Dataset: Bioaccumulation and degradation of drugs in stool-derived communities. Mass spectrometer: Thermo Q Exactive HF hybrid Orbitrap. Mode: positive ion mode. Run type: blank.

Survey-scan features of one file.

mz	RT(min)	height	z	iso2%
249.1694	3.55	3.8e4	-	-
276.8966	3.56	6.4e4	-	-
172.0968	3.56	5.5e4	-	-
133.0990	3.56	5.3e4	-	-
111.0443	3.56	5.3e4	-	-
327.8812	3.56	5.1e4	-	-
152.0706	3.56	3.5e4	-	-
152.9472	3.56	3.0e4	-	-
79.0237	3.56	1.6e5	-	-
326.9199	3.56	6.0e4	-	-
79.0257	3.56	5.8e4	-	-
113.1075	3.56	4.3e4	-	-
345.8474	3.57	4.4e4	-	-
127.0754	3.57	3.6e4	-	-
227.1641	3.57	3.5e4	-	-
154.0861	3.57	3.1e4	-	-
214.0351	3.58	1.2e5	-	-
77.0394	3.59	1.6e5	-	-
112.0507	3.59	4.7e4	-	-
294.2273	3.59	4.0e4	-	-
245.1285	3.59	3.8e4	-	-
119.0850	3.59	3.5e4	-	-
163.1725	3.59	3.4e4	-	-
80.1314	3.59	3.2e4	-	-
143.9590	3.59	5.5e4	-	-
329.8772	3.59	4.0e4	-	-
60.0574	3.59	3.0e4	-	-
134.1061	3.60	4.4e4	-	-
139.0500	3.60	3.9e4	-	-
296.2069	3.61	5.2e4	-	-
214.0298	3.62	1.5e5	-	-
126.0914	3.62	3.5e4	-	-
682.4857	3.63	5.9e4	-	-
249.2058	3.63	4.4e4	-	-
198.1339	3.63	4.0e4	-	-
388.8939	3.63	3.8e4	-	-
343.1538	3.63	3.3e4	-	-
213.1482	3.63	2.7e4	-	-
214.1008	3.63	2.6e5	-	-
538.5387	3.63	1.7e5	1	-
327.0780	3.63	6.4e4	-	-
159.1573	3.63	5.0e4	-	-
236.9566	3.63	5.0e4	-	-
346.0315	3.63	3.9e4	-	-
360.1802	3.63	3.7e4	-	-
187.0966	3.63	3.3e4	-	-
663.4536	3.64	1.7e5	1	-
214.1446	3.64	1.6e5	-	-
241.0019	3.64	4.4e4	-	-
249.1849	3.64	4.4e4	-	-
139.0501	3.64	4.2e4	-	-
686.4384	3.64	3.6e4	-	-
368.8603	3.64	3.3e4	-	-
113.1075	3.65	4.2e4	-	-
215.9797	3.65	4.0e4	-	-
124.0870	3.65	8.2e5	-	-
680.4802	3.65	2.9e5	1	-
229.1548	3.65	4.2e4	-	-
206.0668	3.65	4.0e4	-	-
150.0629	3.65	3.4e4	-	-
685.4349	3.66	5.8e4	-	-
156.1019	3.66	5.4e4	-	-
122.0602	3.66	5.4e4	-	-
140.1070	3.66	4.3e4	-	-
77.0394	3.67	1.5e5	-	-
122.0813	3.67	4.3e4	-	-
433.3312	3.67	3.7e4	-	-
79.0252	3.68	6.5e4	-	-
140.9971	3.68	3.5e4	-	-
245.1285	3.68	3.1e4	-	-
125.0962	3.68	2.9e4	-	-
214.1011	3.68	2.3e5	-	-
132.1078	3.68	6.4e4	-	-
567.5730	3.68	4.9e4	-	-
588.5516	3.68	3.5e4	-	-
289.9803	3.68	3.0e4	-	-
151.0868	3.68	2.9e4	-	-
648.4619	3.69	5.2e4	-	-
268.1041	3.69	4.4e4	-	-
213.0774	3.69	4.4e4	-	-
211.1692	3.70	3.2e4	-	-
120.0480	3.70	3.0e4	-	-
197.1674	3.70	5.8e4	-	-
178.1228	3.70	3.4e4	-	-
180.1020	3.70	3.3e4	-	-
223.1540	3.70	3.3e4	-	-
130.0651	3.70	3.1e4	-	-
278.9074	3.71	4.7e4	-	-
343.1538	3.71	3.8e4	-	-
163.1252	3.72	6.2e4	-	-
177.1123	3.72	3.6e4	-	-
81.0451	3.72	3.5e4	-	-
62.0606	3.72	3.4e4	-	-
226.0122	3.72	3.4e4	-	-
131.1180	3.72	3.2e4	-	-
77.0395	3.72	1.5e5	-	-
141.0659	3.72	3.7e4	-	-
236.1495	3.72	3.4e4	-	-
90.0634	3.72	3.4e4	-	-
236.1127	3.72	3.2e4	-	-
107.0857	3.72	3.2e4	-	-
139.1117	3.72	3.1e4	-	-
163.0951	3.73	4.3e4	-	-
270.9331	3.73	4.0e4	-	-
213.1482	3.73	4.0e4	-	-
227.2197	3.73	3.6e4	-	-
447.3466	3.73	3.5e4	-	-
116.0167	3.73	3.2e4	-	-
133.9271	3.73	2.6e4	-	-
647.4586	3.74	9.6e4	-	-
79.0088	3.74	5.3e4	-	-
180.1642	3.74	3.1e4	-	-
82.9453	3.75	2.9e4	-	-
